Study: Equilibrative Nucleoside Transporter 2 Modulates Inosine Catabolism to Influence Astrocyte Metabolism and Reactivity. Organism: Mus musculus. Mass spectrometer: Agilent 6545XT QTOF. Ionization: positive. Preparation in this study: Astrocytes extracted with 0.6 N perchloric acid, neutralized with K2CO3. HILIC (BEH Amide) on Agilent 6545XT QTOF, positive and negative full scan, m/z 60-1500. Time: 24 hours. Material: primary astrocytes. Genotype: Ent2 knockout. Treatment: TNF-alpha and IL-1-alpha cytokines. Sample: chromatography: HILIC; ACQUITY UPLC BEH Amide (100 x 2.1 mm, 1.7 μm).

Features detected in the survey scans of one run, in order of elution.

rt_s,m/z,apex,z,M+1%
550,1116.725,3.4e2,-,-
551,115.076,5.2e2,-,-
551,128.070,3.0e2,-,-
551,1110.732,2.9e2,-,-
551,122.096,2.7e2,-,-
551,132.076,3.3e2,-,-
552,1112.277,3.0e2,-,-
552,128.126,2.6e2,-,-
553,55.054,4.3e2,-,-
553,1111.004,2.3e2,-,-
555,902.020,4.6e2,-,-
555,551.327,4.4e2,-,-
555,399.346,3.3e2,-,-
555,100.076,2.9e2,-,-
556,1112.818,2.8e2,-,-
556,165.054,2.7e2,-,-
557,109.076,3.6e2,-,-
557,252.163,1.5e3,2,28
558,128.125,2.5e2,-,-
559,123.055,3.0e2,-,-
559,84.045,2.8e2,-,-
559,139.075,3.4e2,-,-
559,132.077,2.5e2,-,-
561,79.054,3.1e2,-,-
561,250.986,2.6e2,-,-
562,153.091,2.8e2,-,-
562,375.097,3.2e2,-,-
563,1112.550,4.4e2,-,-
563,156.148,3.1e2,-,-
563,137.097,2.7e2,-,-
563,140.126,2.4e2,-,-
564,128.126,2.7e2,-,-
564,107.086,2.7e2,-,-
565,544.878,4.7e2,-,-
567,111.080,5.1e2,-,-
567,122.096,2.5e2,-,-
567,82.998,2.6e2,-,-
568,411.673,4.8e2,-,-
568,330.232,1.2e3,-,-
568,1112.550,2.9e2,-,-
